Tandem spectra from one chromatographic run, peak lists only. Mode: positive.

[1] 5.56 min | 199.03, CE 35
73.8963 = 5, 80.9676 = 9, 82.9423 = 14, 86.0061 = 5, 93.0579 = 6, 96.9372 = 23, 99.9088 = 5, 106.9600 = 6, 111.1111 = 16, 116.9642 = 4, 121.1322 = 7, 124.9774 = 7, 127.8590 = 8, 140.0247 = 7, 154.0267 = 10, 154.9286 = 100, 157.9031 = 48, 163.1357 = 12, 166.9252 = 4, 171.1301 = 18, 181.0488 = 76, 182.1107 = 4

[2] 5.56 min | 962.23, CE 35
300.9224 = 45, 792.1962 = 71, 912.0732 = 100, 930.3819 = 42

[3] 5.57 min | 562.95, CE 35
288.0587 = 90, 300.1992 = 23, 405.1752 = 23, 417.8643 = 98, 444.1296 = 35, 450.0908 = 100, 471.8887 = 63, 481.3510 = 21, 520.4749 = 71, 523.0930 = 40, 526.2410 = 69, 534.9870 = 19, 544.1130 = 85, 561.2505 = 60

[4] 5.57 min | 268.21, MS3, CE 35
212.0579 = 100, 252.2172 = 7

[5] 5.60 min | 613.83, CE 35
174.9847 = 11, 288.9631 = 10, 397.2351 = 20, 495.3424 = 14, 505.6741 = 54, 541.6603 = 22, 543.2942 = 43, 551.0469 = 16, 568.1603 = 100, 578.9648 = 10, 602.4999 = 54

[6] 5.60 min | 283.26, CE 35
122.9090 = 4, 134.9737 = 4, 141.0751 = 3, 164.9507 = 3, 177.1950 = 8, 181.0914 = 5, 195.1659 = 4, 207.1512 = 3, 227.0471 = 2, 241.8135 = 53, 247.3096 = 28, 255.1199 = 7, 265.2591 = 100

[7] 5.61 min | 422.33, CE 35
185.8810 = 7, 337.2763 = 6, 345.2482 = 3, 375.7560 = 5, 377.1312 = 4, 385.8199 = 9, 386.8667 = 3, 390.9143 = 100, 394.8910 = 9, 403.9689 = 20, 404.7986 = 6, 408.1482 = 13, 410.1769 = 3, 413.7358 = 9

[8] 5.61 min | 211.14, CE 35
70.0171 = 3, 86.0491 = 21, 138.1377 = 34, 163.1370 = 4, 183.1304 = 100, 187.8533 = 5, 192.9243 = 26, 194.1688 = 29

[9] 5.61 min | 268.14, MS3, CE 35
212.0841 = 100, 252.1981 = 7

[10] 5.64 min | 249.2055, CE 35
100.8997 = 3, 114.1461 = 3, 114.9555 = 19, 116.8841 = 9, 132.9842 = 3, 172.8858 = 100, 175.0678 = 4, 220.8975 = 7, 230.8975 = 10

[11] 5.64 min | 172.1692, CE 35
124.9277 = 3, 126.1611 = 11, 128.0055 = 5, 130.8539 = 100, 143.8752 = 2, 153.9689 = 6, 154.8280 = 7, 158.0448 = 8

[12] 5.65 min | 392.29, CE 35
148.9335 = 100, 150.0699 = 79, 166.8494 = 88, 167.8065 = 4, 220.9694 = 22, 261.3021 = 70, 279.1793 = 88, 280.0467 = 87, 297.2252 = 2, 309.9216 = 8, 330.3573 = 12, 347.2725 = 11, 351.1754 = 9, 351.9250 = 18, 360.8641 = 16, 364.7533 = 18, 368.7021 = 4, 369.9342 = 4, 372.3593 = 4, 375.2440 = 8, 382.4369 = 21

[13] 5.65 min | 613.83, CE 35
445.3317 = 100, 509.1569 = 22, 531.2290 = 73, 575.9765 = 50, 584.7579 = 34, 585.7969 = 47, 587.5524 = 71

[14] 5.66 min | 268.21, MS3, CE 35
212.0163 = 100, 252.2133 = 8

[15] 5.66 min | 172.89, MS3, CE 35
58.9552 = 7, 96.9340 = 5, 114.3799 = 7, 114.9930 = 52, 116.8368 = 100

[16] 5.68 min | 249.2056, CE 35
173.0303 = 100, 174.9202 = 9, 203.1822 = 2, 221.0149 = 3, 231.0191 = 12, 237.9408 = 3

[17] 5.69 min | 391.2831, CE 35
145.0314 = 8, 149.0224 = 75, 149.9771 = 100, 166.9965 = 74, 168.0949 = 34, 261.9988 = 20, 278.8490 = 73, 280.0200 = 68, 319.1893 = 6, 346.0788 = 21, 351.0018 = 38, 374.3337 = 9, 375.2823 = 10

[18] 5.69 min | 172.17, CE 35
112.9096 = 5, 125.9585 = 20, 126.8456 = 3, 130.8274 = 100, 140.1272 = 2, 144.0020 = 5, 151.1820 = 4, 153.8627 = 27, 154.9449 = 2

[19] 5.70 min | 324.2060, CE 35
91.4586 = 4, 268.1460 = 44, 269.2975 = 100

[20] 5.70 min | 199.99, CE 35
158.8670 = 100, 172.1753 = 3, 182.0810 = 8, 183.1063 = 3

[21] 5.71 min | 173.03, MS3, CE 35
59.0267 = 17, 114.9573 = 24, 116.7805 = 100

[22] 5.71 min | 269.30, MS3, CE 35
212.0677 = 21, 213.0874 = 100, 253.1514 = 4

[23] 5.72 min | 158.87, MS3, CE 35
96.8967 = 100, 114.8186 = 31, 118.0005 = 6

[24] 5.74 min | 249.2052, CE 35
100.9990 = 4, 148.9641 = 2, 172.9645 = 100, 175.0236 = 7, 189.2285 = 3, 203.0607 = 4, 207.0918 = 2, 208.7798 = 2, 221.0460 = 7, 230.9578 = 11

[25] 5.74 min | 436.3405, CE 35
149.0125 = 4, 279.0239 = 4, 306.7534 = 2, 390.9224 = 100, 394.7966 = 2, 418.0473 = 3

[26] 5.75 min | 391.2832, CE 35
134.9458 = 8, 148.9652 = 84, 149.9706 = 24, 166.9807 = 31, 167.9708 = 7, 197.0882 = 5, 260.7823 = 15, 272.2863 = 7, 278.8677 = 19, 280.0208 = 100, 289.1731 = 3, 343.7796 = 4, 347.3036 = 5, 371.0233 = 11, 374.0735 = 6, 374.8568 = 3

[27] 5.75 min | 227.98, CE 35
86.0091 = 4, 180.9704 = 3, 182.1686 = 45, 183.1750 = 8, 186.9051 = 100, 191.0645 = 2, 199.1057 = 32, 200.2387 = 9, 209.9660 = 6, 211.1234 = 8

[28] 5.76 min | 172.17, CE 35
113.1313 = 7, 125.9931 = 7, 129.9367 = 2, 130.9049 = 100, 144.0041 = 8, 154.0666 = 19, 154.8325 = 4

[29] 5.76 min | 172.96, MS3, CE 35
58.9977 = 16, 99.1334 = 14, 114.9205 = 100, 117.0491 = 35

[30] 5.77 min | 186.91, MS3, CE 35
96.9065 = 17, 114.8371 = 51, 124.8412 = 32, 128.9109 = 2, 142.8795 = 30, 145.9588 = 100, 163.8210 = 8

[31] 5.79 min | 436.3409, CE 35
278.9616 = 4, 391.0172 = 100, 417.8177 = 2

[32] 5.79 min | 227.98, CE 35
86.0587 = 8, 153.9538 = 3, 182.1129 = 54, 183.1220 = 7, 186.9528 = 100, 197.9659 = 2, 199.1652 = 33, 200.1217 = 8, 209.0599 = 2, 210.0994 = 13, 211.0986 = 11

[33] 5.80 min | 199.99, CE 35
70.0704 = 3, 131.9206 = 2, 154.1184 = 5, 158.8416 = 100, 164.1387 = 4, 172.1107 = 3, 176.8026 = 2, 182.0542 = 5, 183.0217 = 3

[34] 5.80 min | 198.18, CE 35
66.9605 = 10, 68.9118 = 25, 81.1161 = 9, 82.9385 = 56, 86.0525 = 10, 93.0845 = 16, 94.9840 = 34, 96.9824 = 100, 98.0594 = 10, 99.9997 = 31, 106.9205 = 51, 110.9713 = 31, 121.0067 = 67, 128.0535 = 15, 135.0943 = 16, 136.8525 = 10, 139.0445 = 18, 152.0520 = 21, 156.9756 = 70, 163.0933 = 21, 170.1203 = 65, 179.9625 = 74

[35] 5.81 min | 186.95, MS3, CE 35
96.7612 = 10, 114.7469 = 44, 120.9522 = 5, 124.9311 = 46, 135.6274 = 3, 142.8656 = 34, 145.9000 = 100, 163.9093 = 12

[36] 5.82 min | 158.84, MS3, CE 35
96.7704 = 100, 112.9119 = 4, 114.8814 = 17, 117.9438 = 2, 140.6828 = 5

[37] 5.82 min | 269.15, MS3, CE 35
196.0635 = 2, 212.0945 = 27, 213.1028 = 100, 253.0935 = 11

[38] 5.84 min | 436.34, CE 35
167.0910 = 2, 391.2217 = 100, 395.9960 = 4, 405.3611 = 3, 418.3880 = 3, 427.4660 = 2

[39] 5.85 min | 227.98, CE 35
85.9566 = 6, 154.1956 = 5, 170.8772 = 2, 182.1090 = 59, 183.0710 = 11, 186.9104 = 100, 191.0027 = 3, 199.1503 = 32, 200.1630 = 17, 209.0499 = 5, 210.0118 = 9, 211.1018 = 10

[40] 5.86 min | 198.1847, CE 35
97.0645 = 36, 111.0293 = 100, 112.0700 = 48, 128.0354 = 11, 154.0606 = 16, 156.2053 = 57, 156.9579 = 72, 170.0622 = 13, 179.8680 = 20

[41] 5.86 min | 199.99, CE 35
154.1112 = 4, 156.1687 = 3, 158.9136 = 100, 164.0564 = 3, 182.0809 = 7

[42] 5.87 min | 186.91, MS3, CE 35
96.8739 = 4, 114.8380 = 40, 124.8294 = 14, 142.9360 = 35, 145.7911 = 100, 159.1240 = 2, 163.8588 = 6

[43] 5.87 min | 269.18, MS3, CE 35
212.0686 = 50, 213.1366 = 100, 253.0634 = 11

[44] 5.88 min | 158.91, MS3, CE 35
96.8718 = 100, 112.9684 = 5, 114.8450 = 31, 129.0283 = 5, 138.0260 = 2

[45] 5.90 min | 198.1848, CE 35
71.8910 = 7, 82.9925 = 79, 84.0321 = 9, 85.9367 = 21, 92.9254 = 29, 95.0324 = 41, 97.0555 = 75, 100.0258 = 36, 107.1349 = 54, 110.8994 = 35, 113.9552 = 25, 116.1062 = 14, 121.0713 = 77, 128.0005 = 26, 138.0023 = 15, 153.0494 = 7, 154.1336 = 8, 157.0129 = 45, 167.9021 = 9, 170.0933 = 55, 180.0864 = 100, 181.2017 = 15

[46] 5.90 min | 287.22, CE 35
107.0548 = 19, 124.9146 = 46, 152.9912 = 25, 160.8510 = 14, 168.0501 = 11, 171.2038 = 16, 183.1536 = 37, 199.2291 = 83, 216.7690 = 9, 224.9317 = 48, 227.1695 = 9, 228.0849 = 12, 241.0076 = 60, 244.2893 = 13, 245.1549 = 8, 245.9818 = 36, 248.8219 = 7, 251.1058 = 10, 269.1875 = 100, 270.2165 = 28, 271.1580 = 33, 272.1499 = 11

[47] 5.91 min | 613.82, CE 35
274.6097 = 19, 335.5072 = 29, 516.1945 = 52, 570.5181 = 100, 595.7711 = 65

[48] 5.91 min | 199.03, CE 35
80.9628 = 9, 82.0445 = 4, 82.9909 = 28, 85.8777 = 14, 92.8598 = 11, 95.0288 = 10, 95.9894 = 6, 96.9712 = 22, 100.0166 = 4, 107.0665 = 6, 110.9159 = 11, 114.0874 = 11, 121.0345 = 12, 124.9380 = 10, 152.9948 = 12, 154.0767 = 21, 155.0228 = 89, 157.9413 = 23, 163.1454 = 10, 168.8576 = 4, 171.0446 = 28, 181.0327 = 100

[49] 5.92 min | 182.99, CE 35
141.8734 = 100, 155.0991 = 3, 165.1243 = 6

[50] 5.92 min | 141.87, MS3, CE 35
97.8039 = 100, 113.9135 = 9

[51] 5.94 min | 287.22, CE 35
124.9997 = 38, 126.9603 = 7, 139.9723 = 8, 142.0487 = 11, 148.1312 = 4, 154.0827 = 9, 175.0075 = 4, 188.1468 = 17, 197.9249 = 13, 199.0388 = 11, 199.9549 = 10, 201.0570 = 7, 206.9795 = 15, 209.1832 = 5, 217.1166 = 5, 222.8368 = 17, 233.2129 = 7, 251.1958 = 8, 260.7589 = 6, 269.1551 = 100, 270.2344 = 14, 277.9543 = 10

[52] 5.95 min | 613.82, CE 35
348.9907 = 9, 355.7966 = 16, 365.9604 = 41, 472.5354 = 44, 496.0314 = 10, 548.9127 = 52, 550.6345 = 29, 556.2800 = 18, 557.0981 = 52, 568.2287 = 13, 576.3124 = 100, 577.7328 = 20, 595.1865 = 30, 599.5598 = 60, 601.9785 = 13, 605.0721 = 32

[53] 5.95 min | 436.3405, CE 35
181.1711 = 2, 343.9821 = 2, 391.0748 = 6, 392.2030 = 100, 395.8720 = 13, 401.4782 = 4, 413.8726 = 2, 419.1848 = 6

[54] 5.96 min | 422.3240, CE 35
211.8280 = 3, 255.7705 = 2, 261.9629 = 4, 263.9382 = 10, 375.9201 = 10, 377.0810 = 3, 380.8390 = 4, 385.4546 = 12, 390.2409 = 7, 391.1399 = 100, 404.0991 = 6, 408.4240 = 5

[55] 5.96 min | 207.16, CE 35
88.9032 = 6, 118.8771 = 3, 132.9552 = 47, 144.9686 = 51, 150.9811 = 100, 165.0479 = 5, 166.0194 = 3, 175.0028 = 3, 178.1556 = 3, 178.8676 = 8, 189.0210 = 14, 190.0927 = 3, 192.1915 = 3

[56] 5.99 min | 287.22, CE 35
105.0463 = 43, 161.0915 = 13, 189.1019 = 15, 197.8916 = 40, 199.1111 = 34, 213.1066 = 19, 228.9836 = 75, 237.8775 = 16, 241.1785 = 48, 250.8529 = 22, 258.9463 = 15, 269.0173 = 100

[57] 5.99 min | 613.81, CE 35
358.0033 = 12, 478.0928 = 38, 501.9472 = 39, 570.3058 = 19, 592.1962 = 18, 597.3699 = 100

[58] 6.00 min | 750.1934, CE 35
403.1097 = 100, 530.3773 = 75, 537.9136 = 25, 713.5790 = 50, 723.9633 = 37

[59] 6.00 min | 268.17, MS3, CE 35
212.0447 = 100, 252.1232 = 7

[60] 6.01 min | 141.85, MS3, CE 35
97.8717 = 100, 113.8755 = 3

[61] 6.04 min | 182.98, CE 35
141.9045 = 100, 155.0256 = 3, 165.0837 = 4

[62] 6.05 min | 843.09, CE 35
563.2668 = 8, 629.6126 = 7, 630.4291 = 6, 701.4606 = 5, 723.4275 = 100, 813.0896 = 39

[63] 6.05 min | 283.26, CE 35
88.9731 = 3, 95.0722 = 9, 95.9454 = 3, 109.0312 = 3, 129.0682 = 3, 135.1444 = 15, 137.0730 = 4, 139.1551 = 3, 149.0450 = 4, 167.0391 = 5, 177.1291 = 13, 191.0317 = 6, 199.0325 = 3, 220.0551 = 5, 222.8924 = 3, 224.8568 = 8, 234.9310 = 3, 237.0615 = 3, 239.0379 = 7, 241.8029 = 43, 247.2326 = 31, 265.2302 = 100

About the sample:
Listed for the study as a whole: food metagenome, blank sample
Instrument: LTQ-FT (Thermo Fisher Scientific)
Sample: food: Natto; organism: food metagenome
Dataset: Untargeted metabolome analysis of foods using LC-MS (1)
